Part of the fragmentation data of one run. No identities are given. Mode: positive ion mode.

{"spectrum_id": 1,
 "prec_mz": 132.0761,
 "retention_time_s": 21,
 "msms": {"69.0355": 0.190, "70.0317": 0.043, "84.0488": 0.117, "86.0648": 1.000, "87.0682": 0.045, "132.0757": 0.098}}

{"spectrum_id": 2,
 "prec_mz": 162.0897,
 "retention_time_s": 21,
 "msms": {"83.0269": 0.150, "84.0132": 0.284, "84.9970": 0.543, "98.0310": 0.393, "102.0609": 0.723, "103.0093": 0.570, "117.0294": 0.133, "160.0689": 0.153, "160.1104": 0.218, "162.0901": 1.000}}

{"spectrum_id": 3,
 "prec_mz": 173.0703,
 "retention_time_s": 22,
 "msms": {"70.0316": 0.066, "84.0128": 0.043, "86.0285": 0.103, "111.0633": 0.516, "112.0664": 0.017, "114.0268": 0.040, "128.0699": 0.016, "132.0400": 0.030, "155.0591": 0.067, "173.0705": 1.000}}

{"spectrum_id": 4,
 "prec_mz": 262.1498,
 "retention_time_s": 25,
 "msms": {"70.0310": 0.073, "84.9968": 1.000, "86.0008": 0.036, "86.0646": 0.268, "88.0807": 0.093, "113.0429": 0.153, "132.0766": 0.167, "144.0774": 0.181, "145.0250": 0.109, "262.1500": 0.230}}

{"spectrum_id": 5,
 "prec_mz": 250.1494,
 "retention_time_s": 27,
 "msms": {"88.0812": 0.082, "103.0254": 0.074, "120.0536": 1.000, "121.0571": 0.090, "142.0982": 0.049, "166.0641": 0.197, "176.0708": 0.137, "214.1258": 0.143, "232.1373": 0.476, "233.1416": 0.043}}

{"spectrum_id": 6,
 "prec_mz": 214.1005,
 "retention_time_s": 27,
 "msms": {"70.0309": 0.141, "95.0303": 0.114, "96.0511": 0.074, "121.0489": 0.498, "136.0617": 0.117, "138.0773": 1.000, "168.0907": 0.153, "182.0715": 0.879, "183.0741": 0.079, "214.1000": 0.070}}

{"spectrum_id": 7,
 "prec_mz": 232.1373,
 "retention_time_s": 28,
 "msms": {"84.9968": 1.000, "86.0005": 0.031, "144.0775": 0.103, "173.0589": 0.100, "232.1369": 0.108}}

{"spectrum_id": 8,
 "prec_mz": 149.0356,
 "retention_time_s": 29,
 "msms": {"77.0059": 0.403, "78.0103": 0.064, "79.0226": 0.217, "84.0120": 0.179, "91.0232": 0.128, "93.0390": 0.050, "95.0190": 0.194, "103.0249": 1.000, "104.0300": 0.090, "105.0158": 0.302}}

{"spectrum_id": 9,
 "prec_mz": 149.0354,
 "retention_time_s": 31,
 "msms": {"77.0060": 0.385, "79.0215": 0.163, "84.0125": 0.173, "91.0229": 0.148, "93.0386": 0.064, "95.0184": 0.207, "103.0249": 1.000, "104.0277": 0.094, "105.0159": 0.317, "107.0206": 0.048}}

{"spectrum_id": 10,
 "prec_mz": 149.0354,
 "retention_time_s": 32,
 "msms": {"77.0055": 0.458, "79.0223": 0.137, "84.0124": 0.247, "91.0238": 0.218, "93.0391": 0.073, "95.0188": 0.188, "103.0250": 1.000, "104.0295": 0.055, "105.0155": 0.292}}

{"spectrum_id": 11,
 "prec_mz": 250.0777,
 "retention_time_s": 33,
 "msms": {"103.0251": 0.089, "119.0079": 0.039, "120.0536": 0.902, "121.0571": 0.082, "136.0363": 1.000, "137.0388": 0.054, "166.0639": 0.169}}

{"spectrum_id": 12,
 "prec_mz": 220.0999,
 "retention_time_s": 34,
 "msms": {"90.0241": 0.127, "97.9938": 0.188, "104.0778": 0.154, "120.0534": 0.297, "124.0491": 0.381, "130.0392": 0.317, "132.0185": 0.405, "137.0821": 1.000, "142.0618": 0.122, "158.0368": 0.283}}

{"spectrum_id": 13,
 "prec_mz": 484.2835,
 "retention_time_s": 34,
 "msms": {"95.0300": 0.214, "154.1103": 0.218, "184.1129": 0.240, "227.1217": 0.202, "278.1728": 0.278, "321.1807": 0.331, "337.2497": 0.615, "380.2577": 1.000, "381.2547": 0.272, "440.2926": 0.236}}

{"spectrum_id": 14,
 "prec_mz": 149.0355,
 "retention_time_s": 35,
 "msms": {"77.0037": 0.091, "79.0228": 0.285, "84.0122": 0.740, "84.0489": 0.325, "84.9978": 0.066, "93.0343": 0.090, "95.0186": 0.193, "102.0262": 0.067, "103.0253": 1.000, "105.0149": 0.379}}

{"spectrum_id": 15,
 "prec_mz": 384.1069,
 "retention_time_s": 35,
 "msms": {"136.0364": 0.106, "162.0551": 0.193, "188.0362": 0.118, "192.0318": 0.127, "202.0886": 0.044, "206.0489": 0.092, "220.1000": 0.117, "234.0450": 0.152, "252.0573": 1.000, "253.0605": 0.103}}

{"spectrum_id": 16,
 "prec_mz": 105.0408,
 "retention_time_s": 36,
 "msms": {"73.9811": 0.038, "77.0053": 1.000, "78.0098": 0.059, "79.0220": 0.140, "95.0185": 0.272, "96.0201": 0.037, "103.0253": 0.393, "105.0409": 0.144}}

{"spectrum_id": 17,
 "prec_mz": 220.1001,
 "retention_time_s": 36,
 "msms": {"97.9940": 0.249, "104.0780": 0.589, "105.0407": 1.000, "120.0534": 0.256, "124.0481": 0.580, "132.0184": 0.286, "137.0822": 0.545, "142.0614": 0.255, "158.0367": 0.244, "184.0760": 0.243}}

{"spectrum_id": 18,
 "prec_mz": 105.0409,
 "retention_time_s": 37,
 "msms": {"77.0060": 1.000, "78.0112": 0.075, "79.0215": 0.312, "89.0048": 0.041, "95.0189": 0.338, "102.0169": 0.051, "103.0250": 0.521, "105.0397": 0.126}}

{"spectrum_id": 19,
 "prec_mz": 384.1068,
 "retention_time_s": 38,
 "msms": {"136.0363": 0.108, "162.0543": 0.209, "188.0367": 0.112, "192.0317": 0.126, "206.0489": 0.096, "234.0452": 0.155, "252.0571": 1.000, "253.0603": 0.101, "384.1072": 0.039}}

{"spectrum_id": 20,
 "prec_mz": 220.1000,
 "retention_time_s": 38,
 "msms": {"90.0233": 0.370, "95.0195": 0.275, "97.9937": 0.604, "104.0779": 0.745, "105.0410": 0.615, "124.0494": 1.000, "137.0819": 0.573, "142.0612": 0.334, "184.0758": 0.336, "202.0871": 0.340}}

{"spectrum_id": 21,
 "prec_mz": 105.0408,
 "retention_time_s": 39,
 "msms": {"77.0053": 1.000, "78.0090": 0.124, "79.0216": 0.170, "80.0272": 0.072, "95.0181": 0.280, "102.0177": 0.091, "103.0247": 0.425, "105.0424": 0.205}}

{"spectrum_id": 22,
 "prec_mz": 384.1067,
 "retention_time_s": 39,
 "msms": {"136.0363": 0.117, "162.0543": 0.212, "188.0358": 0.121, "192.0313": 0.126, "206.0485": 0.099, "234.0452": 0.141, "252.0572": 1.000, "253.0595": 0.101, "384.1061": 0.033}}

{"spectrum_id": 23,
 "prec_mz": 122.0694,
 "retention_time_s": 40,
 "msms": {"77.0056": 0.594, "78.0096": 0.055, "79.0217": 0.381, "95.0185": 0.243, "103.0248": 0.689, "104.0289": 0.087, "105.0159": 0.380, "105.0409": 1.000, "106.0190": 0.034, "106.0442": 0.129}}

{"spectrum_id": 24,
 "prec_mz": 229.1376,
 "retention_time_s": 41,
 "msms": {"70.0308": 0.091, "84.9967": 1.000, "86.0648": 0.117, "116.0427": 0.132, "144.0775": 0.096, "173.0586": 0.087}}

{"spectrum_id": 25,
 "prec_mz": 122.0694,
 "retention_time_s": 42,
 "msms": {"77.0056": 0.646, "78.0101": 0.040, "79.0219": 0.472, "80.0255": 0.049, "95.0189": 0.218, "103.0248": 0.758, "104.0290": 0.099, "105.0158": 0.366, "105.0408": 1.000, "106.0445": 0.125}}

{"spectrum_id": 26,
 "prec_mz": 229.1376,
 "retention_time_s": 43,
 "msms": {"70.0310": 0.122, "84.9966": 1.000, "86.0648": 0.199, "116.0430": 0.253, "144.0771": 0.094, "173.0594": 0.078}}

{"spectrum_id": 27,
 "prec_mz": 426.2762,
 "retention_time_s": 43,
 "msms": {"95.0303": 0.521, "126.1010": 0.379, "169.1112": 0.813, "220.1623": 0.302, "263.1721": 0.690, "279.2402": 0.409, "322.2490": 1.000, "323.2082": 0.437, "323.2474": 0.215, "382.2838": 0.307}}

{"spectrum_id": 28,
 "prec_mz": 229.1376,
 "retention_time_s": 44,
 "msms": {"69.0360": 0.072, "70.0311": 0.516, "72.0469": 0.074, "84.9968": 1.000, "86.0649": 0.640, "95.0308": 0.046, "116.0428": 0.920, "144.0776": 0.071, "172.1119": 0.059, "173.0579": 0.050}}

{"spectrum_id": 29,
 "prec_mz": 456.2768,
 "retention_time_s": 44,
 "msms": {"95.0302": 0.393, "154.1105": 0.258, "184.1125": 0.468, "278.1727": 0.598, "321.1810": 0.430, "337.2494": 1.000, "338.2525": 0.241, "380.2571": 0.917, "381.2532": 0.302, "412.2842": 0.180}}

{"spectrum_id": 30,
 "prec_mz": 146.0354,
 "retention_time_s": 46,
 "msms": {"89.0081": 0.065, "90.0151": 0.072, "91.0234": 1.000, "92.0270": 0.079, "115.0264": 0.287, "116.0299": 0.108, "117.0300": 0.760, "118.0374": 0.704, "143.0482": 0.321, "144.0554": 0.421}}

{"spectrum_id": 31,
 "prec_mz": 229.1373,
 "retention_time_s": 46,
 "msms": {"70.0315": 0.479, "72.0468": 0.072, "84.9966": 0.174, "86.0649": 0.599, "95.0296": 0.041, "116.0427": 1.000, "117.0451": 0.042, "154.0626": 0.051, "172.1110": 0.073, "196.0883": 0.208}}

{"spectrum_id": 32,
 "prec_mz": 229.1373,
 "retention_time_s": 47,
 "msms": {"69.0348": 0.045, "70.0311": 0.373, "72.0476": 0.058, "84.9968": 0.092, "86.0648": 0.630, "98.0298": 0.054, "116.0429": 1.000, "117.0455": 0.052, "172.1114": 0.089, "196.0875": 0.103}}

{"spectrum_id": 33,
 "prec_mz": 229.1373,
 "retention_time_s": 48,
 "msms": {"70.0311": 0.331, "84.9961": 0.074, "86.0650": 0.504, "98.0306": 0.052, "116.0427": 1.000, "117.0469": 0.039, "172.1107": 0.069, "196.0872": 0.066}}

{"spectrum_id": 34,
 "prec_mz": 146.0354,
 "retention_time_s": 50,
 "msms": {"89.0073": 0.058, "90.0150": 0.070, "91.0234": 1.000, "92.0270": 0.072, "115.0264": 0.221, "116.0301": 0.097, "117.0301": 0.720, "118.0374": 0.635, "143.0482": 0.344, "144.0553": 0.387}}

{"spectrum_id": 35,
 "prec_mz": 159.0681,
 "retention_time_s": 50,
 "msms": {"115.0265": 0.719, "116.0233": 0.117, "117.0299": 0.991, "130.0390": 1.000, "131.0442": 0.148, "132.0547": 0.785, "140.0250": 0.112, "142.0403": 0.390, "143.0464": 0.120, "159.0685": 0.172}}

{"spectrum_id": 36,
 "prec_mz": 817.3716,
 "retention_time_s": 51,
 "msms": {"188.0503": 0.281, "189.0537": 0.037, "205.0782": 1.000, "206.0814": 0.136, "409.1795": 0.097}}

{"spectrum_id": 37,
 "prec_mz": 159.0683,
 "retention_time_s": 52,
 "msms": {"115.0265": 0.688, "116.0241": 0.117, "117.0295": 1.000, "130.0390": 0.990, "131.0446": 0.134, "132.0547": 0.802, "140.0237": 0.113, "142.0400": 0.345, "143.0470": 0.108, "159.0680": 0.179}}

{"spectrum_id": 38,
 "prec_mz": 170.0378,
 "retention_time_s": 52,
 "msms": {"115.0264": 1.000, "116.0274": 0.088, "140.0246": 0.045, "141.0322": 0.050, "142.0402": 0.247, "170.0381": 0.433}}

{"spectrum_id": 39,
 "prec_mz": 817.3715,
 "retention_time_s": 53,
 "msms": {"188.0502": 0.278, "189.0533": 0.035, "205.0783": 1.000, "206.0815": 0.126, "409.1799": 0.107}}

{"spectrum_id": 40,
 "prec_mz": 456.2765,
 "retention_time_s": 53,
 "msms": {"95.0300": 0.337, "154.1100": 0.251, "184.1125": 0.411, "188.0503": 0.667, "278.1730": 0.593, "321.1806": 0.426, "337.2496": 1.000, "338.2527": 0.237, "380.2570": 0.804, "381.2532": 0.272}}

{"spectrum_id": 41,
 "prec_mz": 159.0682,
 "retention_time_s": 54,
 "msms": {"115.0264": 0.761, "116.0242": 0.131, "117.0299": 0.956, "130.0389": 1.000, "131.0448": 0.137, "132.0549": 0.870, "140.0246": 0.132, "142.0401": 0.321, "143.0466": 0.125, "159.0683": 0.169}}

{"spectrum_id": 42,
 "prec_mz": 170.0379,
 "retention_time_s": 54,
 "msms": {"115.0265": 1.000, "116.0285": 0.093, "140.0240": 0.034, "141.0325": 0.080, "142.0402": 0.238, "170.0378": 0.397}}

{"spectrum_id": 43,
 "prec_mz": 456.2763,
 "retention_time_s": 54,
 "msms": {"95.0300": 0.409, "154.1107": 0.215, "184.1124": 0.400, "188.0500": 0.643, "278.1728": 0.564, "321.1801": 0.353, "337.2498": 1.000, "338.2521": 0.217, "380.2572": 0.807, "381.2508": 0.268}}

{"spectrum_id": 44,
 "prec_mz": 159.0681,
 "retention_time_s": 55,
 "msms": {"115.0264": 0.650, "116.0236": 0.099, "117.0296": 1.000, "118.0344": 0.096, "130.0388": 0.912, "131.0454": 0.135, "132.0549": 0.723, "140.0249": 0.105, "142.0399": 0.321, "159.0685": 0.172}}

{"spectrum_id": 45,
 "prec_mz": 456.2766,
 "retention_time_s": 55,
 "msms": {"95.0301": 0.366, "154.1102": 0.292, "184.1125": 0.382, "188.0500": 0.468, "278.1725": 0.539, "321.1808": 0.345, "337.2494": 1.000, "338.2528": 0.218, "380.2567": 0.724, "381.2504": 0.281}}

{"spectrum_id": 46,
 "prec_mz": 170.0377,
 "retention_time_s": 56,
 "msms": {"86.0286": 0.052, "115.0265": 1.000, "116.0272": 0.087, "141.0320": 0.056, "142.0403": 0.217, "170.0382": 0.340}}

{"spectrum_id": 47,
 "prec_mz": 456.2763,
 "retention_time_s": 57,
 "msms": {"95.0300": 0.356, "154.1103": 0.251, "184.1126": 0.426, "188.0505": 0.240, "278.1726": 0.586, "321.1809": 0.384, "337.2491": 1.000, "338.2527": 0.196, "380.2573": 0.776, "381.2520": 0.265}}

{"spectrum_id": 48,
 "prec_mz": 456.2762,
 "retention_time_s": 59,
 "msms": {"95.0299": 0.429, "136.0366": 0.465, "154.1102": 0.292, "184.1126": 0.469, "278.1725": 0.616, "321.1808": 0.420, "337.2493": 1.000, "338.2528": 0.265, "380.2571": 0.921, "381.2532": 0.276}}

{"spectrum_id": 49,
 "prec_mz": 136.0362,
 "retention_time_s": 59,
 "msms": {"91.9934": 0.181, "94.0095": 0.074, "109.0224": 0.045, "119.0077": 1.000, "120.0103": 0.078, "136.0364": 0.571}}

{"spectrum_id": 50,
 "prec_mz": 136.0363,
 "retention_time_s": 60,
 "msms": {"91.9932": 0.170, "94.0096": 0.066, "109.0232": 0.051, "119.0078": 1.000, "120.0109": 0.074, "136.0362": 0.577}}

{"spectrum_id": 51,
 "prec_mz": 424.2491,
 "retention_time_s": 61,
 "msms": {"95.0301": 0.181, "129.0765": 0.066, "136.0391": 0.080, "139.0255": 0.180, "154.1101": 0.599, "155.1130": 0.075, "173.9698": 0.074, "188.0503": 0.174, "198.1038": 1.000, "199.1058": 0.098}}

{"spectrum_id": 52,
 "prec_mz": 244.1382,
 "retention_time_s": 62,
 "msms": {"83.0171": 0.195, "84.9967": 1.000, "86.0001": 0.044, "101.0298": 0.066, "144.0775": 0.066, "185.0596": 0.136, "244.1382": 0.042}}

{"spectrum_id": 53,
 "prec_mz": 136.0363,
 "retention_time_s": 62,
 "msms": {"91.9937": 0.175, "94.0096": 0.086, "109.0220": 0.054, "119.0081": 1.000, "120.0102": 0.061, "136.0357": 0.455}}

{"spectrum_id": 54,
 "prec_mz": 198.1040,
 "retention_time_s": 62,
 "msms": {"68.0159": 0.078, "93.0128": 0.039, "95.0300": 1.000, "96.0329": 0.041, "97.0087": 0.101, "97.0441": 0.044, "111.0279": 0.072, "121.0129": 0.104, "153.1146": 0.119, "154.1114": 0.082}}

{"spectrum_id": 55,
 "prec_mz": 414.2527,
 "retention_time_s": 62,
 "msms": {"95.0299": 0.375, "118.0590": 0.200, "136.0363": 0.085, "237.1429": 0.122, "279.1558": 0.402, "280.1587": 0.086, "311.1844": 1.000, "312.1890": 0.221, "338.2328": 0.190, "370.2613": 0.283}}

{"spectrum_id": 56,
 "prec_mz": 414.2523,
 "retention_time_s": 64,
 "msms": {"95.0305": 0.373, "110.0427": 0.062, "237.1459": 0.080, "279.1565": 0.415, "280.1589": 0.117, "311.1845": 1.000, "312.1870": 0.166, "338.2325": 0.194, "370.2608": 0.371, "371.2650": 0.097}}

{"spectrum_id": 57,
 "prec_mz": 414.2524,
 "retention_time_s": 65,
 "msms": {"95.0302": 0.443, "110.0434": 0.073, "113.0427": 0.070, "237.1436": 0.078, "279.1561": 0.403, "280.1609": 0.072, "311.1852": 1.000, "312.1893": 0.205, "338.2344": 0.175, "370.2604": 0.440}}

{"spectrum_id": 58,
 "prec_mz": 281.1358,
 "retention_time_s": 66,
 "msms": {"120.0532": 0.299, "136.0509": 0.298, "139.0248": 0.595, "161.0375": 0.226, "162.0321": 0.797, "173.0380": 0.257, "198.1045": 1.000, "208.0412": 0.271, "235.1278": 0.224, "281.1356": 0.345}}

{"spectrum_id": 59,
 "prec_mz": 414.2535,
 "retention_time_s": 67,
 "msms": {"95.0300": 0.458, "110.0420": 0.072, "188.0492": 0.078, "237.1422": 0.086, "279.1556": 0.410, "311.1840": 1.000, "312.1886": 0.196, "338.2342": 0.211, "370.2599": 0.375, "371.2615": 0.078}}

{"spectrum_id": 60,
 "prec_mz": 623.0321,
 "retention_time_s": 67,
 "msms": {"393.9617": 0.148, "413.9710": 0.101, "415.9650": 0.085, "455.9825": 0.145, "475.9902": 0.148, "477.9844": 0.282, "540.0036": 0.819, "541.0082": 0.075, "558.0164": 0.238, "623.0306": 1.000}}

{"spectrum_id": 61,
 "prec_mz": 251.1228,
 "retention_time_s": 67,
 "msms": {"103.0251": 0.244, "105.0411": 0.230, "107.0207": 0.104, "120.0535": 1.000, "131.0233": 0.120, "146.0376": 0.153, "170.0737": 0.110, "188.0871": 0.603, "204.0451": 0.112, "234.0929": 0.143}}

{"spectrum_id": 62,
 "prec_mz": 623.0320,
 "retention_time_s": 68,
 "msms": {"111.0160": 0.092, "393.9643": 0.136, "413.9695": 0.090, "415.9651": 0.105, "455.9827": 0.140, "475.9884": 0.159, "477.9851": 0.326, "540.0032": 0.882, "558.0153": 0.255, "623.0316": 1.000}}

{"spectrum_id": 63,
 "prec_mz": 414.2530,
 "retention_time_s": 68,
 "msms": {"95.0299": 0.384, "237.1424": 0.062, "279.1573": 0.318, "280.1583": 0.094, "293.1732": 0.071, "311.1845": 1.000, "312.1878": 0.204, "338.2353": 0.115, "370.2616": 0.393, "371.2659": 0.075}}

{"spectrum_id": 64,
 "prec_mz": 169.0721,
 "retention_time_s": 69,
 "msms": {"84.0128": 0.060, "84.9292": 0.130, "86.0288": 1.000, "95.0199": 0.077, "104.0296": 0.052, "115.0243": 0.128, "116.0249": 0.051, "121.0566": 0.125, "133.9962": 0.044, "152.0095": 0.071}}

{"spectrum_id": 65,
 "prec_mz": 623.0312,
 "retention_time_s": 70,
 "msms": {"111.0158": 0.096, "331.9441": 0.104, "393.9629": 0.154, "413.9705": 0.102, "455.9810": 0.129, "475.9893": 0.170, "477.9833": 0.329, "540.0045": 0.814, "558.0173": 0.254, "623.0309": 1.000}}

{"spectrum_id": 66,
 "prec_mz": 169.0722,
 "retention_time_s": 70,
 "msms": {"84.0156": 0.043, "84.9275": 0.199, "86.0288": 1.000, "104.0283": 0.047, "115.0264": 0.170, "116.0195": 0.039, "121.0550": 0.082, "125.0403": 0.039, "142.0388": 0.048, "152.0082": 0.050}}

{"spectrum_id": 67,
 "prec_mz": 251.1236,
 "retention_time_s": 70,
 "msms": {"103.0245": 0.203, "105.0408": 0.162, "110.0428": 0.073, "120.0535": 1.000, "131.0221": 0.081, "146.0353": 0.131, "170.0750": 0.081, "187.0177": 0.073, "188.0866": 0.526, "204.0464": 0.125}}

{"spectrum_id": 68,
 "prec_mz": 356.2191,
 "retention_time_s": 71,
 "msms": {"95.0298": 0.089, "110.0430": 0.468, "126.1004": 0.358, "156.0542": 0.611, "169.1114": 0.150, "191.1341": 1.000, "192.1375": 0.126, "218.1478": 0.126, "264.1553": 0.100, "281.1846": 0.075}}

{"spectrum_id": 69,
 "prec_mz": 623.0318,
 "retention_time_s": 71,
 "msms": {"111.0157": 0.138, "393.9620": 0.139, "415.9655": 0.117, "455.9819": 0.130, "475.9884": 0.156, "477.9851": 0.277, "540.0043": 0.743, "541.0034": 0.100, "558.0132": 0.259, "623.0312": 1.000}}

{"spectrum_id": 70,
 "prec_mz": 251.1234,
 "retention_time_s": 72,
 "msms": {"103.0248": 0.281, "105.0408": 0.192, "120.0537": 1.000, "121.0563": 0.087, "131.0241": 0.100, "146.0359": 0.123, "170.0758": 0.090, "187.0190": 0.089, "188.0871": 0.511, "234.0970": 0.093}}

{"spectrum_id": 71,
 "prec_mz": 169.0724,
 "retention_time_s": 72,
 "msms": {"84.0116": 0.108, "84.9282": 0.183, "86.0286": 1.000, "103.0254": 0.051, "104.0301": 0.076, "105.0406": 0.040, "110.9477": 0.048, "115.0245": 0.109, "121.0509": 0.057, "123.9791": 0.045}}

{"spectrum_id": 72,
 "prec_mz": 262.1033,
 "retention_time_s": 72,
 "msms": {"118.0378": 0.174, "120.0521": 0.131, "130.0405": 0.225, "132.0540": 0.179, "144.0558": 0.213, "146.0358": 0.716, "159.0675": 0.210, "170.0367": 0.220, "188.0500": 1.000, "189.0527": 0.120}}

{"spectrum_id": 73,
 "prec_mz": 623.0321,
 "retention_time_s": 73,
 "msms": {"111.0162": 0.109, "393.9630": 0.223, "413.9703": 0.106, "415.9655": 0.118, "455.9815": 0.166, "475.9906": 0.223, "477.9843": 0.302, "540.0045": 0.869, "558.0150": 0.272, "623.0320": 1.000}}

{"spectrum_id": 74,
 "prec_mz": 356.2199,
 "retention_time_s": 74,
 "msms": {"95.0290": 0.151, "110.0428": 0.505, "126.1002": 0.491, "136.0375": 0.170, "156.0545": 0.402, "169.1113": 0.250, "191.1340": 1.000, "192.1383": 0.152, "218.1497": 0.222, "324.1931": 0.171}}

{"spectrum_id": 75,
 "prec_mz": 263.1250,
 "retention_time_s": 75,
 "msms": {"103.0248": 0.144, "118.0368": 0.165, "120.0532": 0.612, "130.0392": 0.136, "132.0556": 0.221, "144.0560": 0.185, "146.0357": 0.913, "159.0705": 0.168, "170.0387": 0.236, "188.0500": 1.000}}

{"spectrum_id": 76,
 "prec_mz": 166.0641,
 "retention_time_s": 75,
 "msms": {"77.0065": 0.092, "79.0215": 0.060, "84.9279": 0.296, "91.0228": 0.066, "93.0419": 0.076, "103.0251": 0.897, "105.0161": 0.081, "120.0533": 1.000, "121.0582": 0.097, "148.0159": 0.049}}

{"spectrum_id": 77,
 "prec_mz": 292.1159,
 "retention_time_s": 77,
 "msms": {"118.0381": 0.136, "130.0388": 0.130, "136.0500": 0.392, "144.0572": 0.167, "146.0348": 0.535, "147.0330": 0.184, "159.0321": 0.418, "188.0500": 1.000, "189.0500": 0.148, "275.0880": 0.454}}

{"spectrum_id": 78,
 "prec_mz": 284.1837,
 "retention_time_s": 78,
 "msms": {"70.0319": 0.084, "83.0277": 0.067, "110.0433": 1.000, "111.0459": 0.109, "127.0602": 0.106, "130.0390": 0.078, "155.0566": 0.061, "156.0532": 0.241, "238.1746": 0.246, "284.1832": 0.292}}

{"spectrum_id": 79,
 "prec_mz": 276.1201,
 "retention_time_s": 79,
 "msms": {"105.0399": 0.160, "120.0540": 0.128, "130.0389": 0.077, "132.0544": 0.102, "144.0572": 0.124, "146.0349": 0.747, "147.0385": 0.081, "159.0684": 0.229, "170.0372": 0.139, "188.0497": 1.000}}

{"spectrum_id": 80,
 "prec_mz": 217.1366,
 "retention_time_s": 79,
 "msms": {"84.0127": 1.000, "84.9964": 0.078, "88.0813": 0.098, "130.0243": 0.710, "146.0386": 0.077, "171.1262": 0.090, "173.0498": 0.145, "176.0487": 0.073, "200.1086": 0.449, "201.0469": 0.182}}

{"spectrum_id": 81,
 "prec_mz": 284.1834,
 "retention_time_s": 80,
 "msms": {"70.0316": 0.117, "93.0137": 0.072, "95.0304": 0.094, "110.0427": 1.000, "111.0458": 0.104, "127.0610": 0.085, "130.0378": 0.071, "156.0531": 0.275, "238.1746": 0.324, "284.1824": 0.275}}

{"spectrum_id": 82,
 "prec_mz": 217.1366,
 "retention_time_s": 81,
 "msms": {"71.0516": 0.046, "84.0128": 1.000, "84.9964": 0.076, "88.0813": 0.068, "102.0255": 0.096, "130.0235": 0.614, "171.1279": 0.066, "200.1086": 0.442, "201.1119": 0.030}}

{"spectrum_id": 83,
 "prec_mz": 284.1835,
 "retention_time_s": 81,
 "msms": {"70.0313": 0.085, "93.0150": 0.044, "95.0304": 0.126, "110.0431": 1.000, "111.0444": 0.040, "127.0608": 0.067, "130.0394": 0.048, "156.0533": 0.216, "238.1742": 0.263, "284.1843": 0.230}}

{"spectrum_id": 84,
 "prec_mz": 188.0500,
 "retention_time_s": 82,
 "msms": {"91.0228": 0.170, "103.0244": 0.163, "115.0265": 0.339, "118.0379": 1.000, "120.0537": 0.694, "142.0411": 0.204, "143.0480": 0.538, "144.0190": 0.255, "144.0553": 0.246, "146.0359": 0.281}}

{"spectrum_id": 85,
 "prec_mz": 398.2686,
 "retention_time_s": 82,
 "msms": {"95.0299": 0.608, "126.1012": 0.558, "169.1114": 0.724, "201.1394": 0.413, "220.1623": 0.609, "263.1712": 0.364, "279.2414": 0.571, "293.1750": 0.450, "295.1988": 1.000, "354.2758": 0.601}}

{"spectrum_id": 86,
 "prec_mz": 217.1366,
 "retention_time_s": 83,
 "msms": {"71.0515": 0.037, "84.0125": 1.000, "84.9965": 0.072, "85.0156": 0.031, "88.0809": 0.105, "102.0258": 0.075, "130.0237": 0.624, "171.1270": 0.074, "200.1085": 0.396, "201.1125": 0.036}}

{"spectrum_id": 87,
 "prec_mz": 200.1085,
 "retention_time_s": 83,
 "msms": {"84.0122": 0.215, "84.9967": 0.133, "95.0297": 0.761, "96.0331": 0.109, "118.0371": 0.221, "119.0450": 0.370, "130.0238": 1.000, "154.0181": 0.221, "156.0155": 0.106, "200.1082": 0.187}}

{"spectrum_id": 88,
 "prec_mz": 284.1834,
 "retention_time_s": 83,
 "msms": {"70.0312": 0.090, "95.0297": 0.128, "110.0427": 1.000, "127.0596": 0.142, "130.0389": 0.074, "152.0712": 0.069, "156.0532": 0.323, "238.1743": 0.322, "282.1673": 0.078, "284.1841": 0.320}}

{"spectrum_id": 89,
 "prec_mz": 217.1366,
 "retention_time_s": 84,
 "msms": {"71.0522": 0.037, "84.0126": 1.000, "84.9966": 0.065, "88.0806": 0.088, "102.0254": 0.080, "130.0237": 0.613, "144.0558": 0.039, "171.1269": 0.062, "200.1085": 0.411, "201.1124": 0.030}}

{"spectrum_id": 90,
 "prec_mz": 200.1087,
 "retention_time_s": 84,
 "msms": {"68.0153": 0.070, "84.0125": 0.098, "84.9974": 0.146, "95.0299": 0.455, "102.0247": 0.134, "118.0377": 0.124, "119.0455": 0.290, "130.0235": 1.000, "154.0190": 0.218, "200.1089": 0.239}}

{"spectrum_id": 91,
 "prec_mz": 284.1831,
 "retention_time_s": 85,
 "msms": {"70.0312": 0.150, "95.0297": 0.174, "110.0426": 1.000, "127.0606": 0.136, "130.0404": 0.122, "152.0700": 0.125, "156.0544": 0.298, "223.1645": 0.125, "238.1751": 0.273, "284.1823": 0.219}}

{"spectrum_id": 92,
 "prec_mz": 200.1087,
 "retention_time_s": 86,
 "msms": {"84.0115": 0.191, "84.9969": 0.237, "94.9817": 0.105, "95.0300": 0.528, "118.0372": 0.101, "119.0451": 0.216, "121.0118": 0.101, "130.0237": 1.000, "154.0173": 0.207, "200.1078": 0.214}}

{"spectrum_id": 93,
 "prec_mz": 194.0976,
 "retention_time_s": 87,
 "msms": {"77.0062": 0.076, "79.0215": 0.118, "95.0176": 0.036, "103.0252": 0.168, "105.0148": 0.045, "105.0407": 1.000, "106.0431": 0.061, "108.0141": 0.043, "109.0240": 0.059}}

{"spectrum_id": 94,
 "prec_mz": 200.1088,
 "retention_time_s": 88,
 "msms": {"84.0128": 0.114, "84.9971": 0.287, "95.0298": 0.672, "102.0257": 0.081, "118.0342": 0.068, "119.0457": 0.068, "121.0111": 0.089, "130.0243": 1.000, "154.0192": 0.187, "200.1094": 0.209}}

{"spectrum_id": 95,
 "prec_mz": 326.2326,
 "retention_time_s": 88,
 "msms": {"95.0301": 0.630, "110.0427": 0.037, "179.1337": 0.039, "221.1465": 0.035, "223.1626": 1.000, "224.1651": 0.109, "239.1592": 0.039, "282.2403": 0.170}}

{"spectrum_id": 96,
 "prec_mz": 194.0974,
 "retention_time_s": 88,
 "msms": {"77.0054": 0.041, "79.0212": 0.118, "103.0244": 0.143, "105.0160": 0.041, "105.0405": 1.000, "106.0441": 0.071, "136.0505": 0.031}}

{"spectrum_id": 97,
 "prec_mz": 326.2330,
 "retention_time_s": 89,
 "msms": {"95.0302": 0.689, "110.0434": 0.036, "179.1330": 0.048, "221.1462": 0.048, "223.1628": 1.000, "224.1657": 0.113, "282.2405": 0.167}}

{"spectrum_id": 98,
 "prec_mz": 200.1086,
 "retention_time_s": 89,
 "msms": {"84.0122": 0.129, "84.9974": 0.314, "86.0290": 0.114, "93.0134": 0.173, "95.0300": 1.000, "97.0088": 0.135, "119.0458": 0.182, "121.0118": 0.193, "130.0245": 0.900, "200.1084": 0.311}}

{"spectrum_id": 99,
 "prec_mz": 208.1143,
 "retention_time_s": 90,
 "msms": {"79.0216": 0.036, "103.0250": 0.113, "105.0408": 1.000, "106.0441": 0.083, "148.0876": 0.209, "189.0458": 0.038}}

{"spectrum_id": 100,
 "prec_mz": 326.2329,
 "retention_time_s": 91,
 "msms": {"95.0301": 0.616, "110.0424": 0.076, "156.0538": 0.072, "179.1326": 0.045, "221.1488": 0.045, "223.1627": 1.000, "224.1658": 0.110, "282.2409": 0.123}}

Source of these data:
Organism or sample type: Chlorophyllum rachodes
Acquired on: impact HD
Material: mushroom fruiting body tissue
Setting: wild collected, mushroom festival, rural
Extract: methanol
Dataset: Mount Pisgah Mushrooms 2019 Samples
Accession: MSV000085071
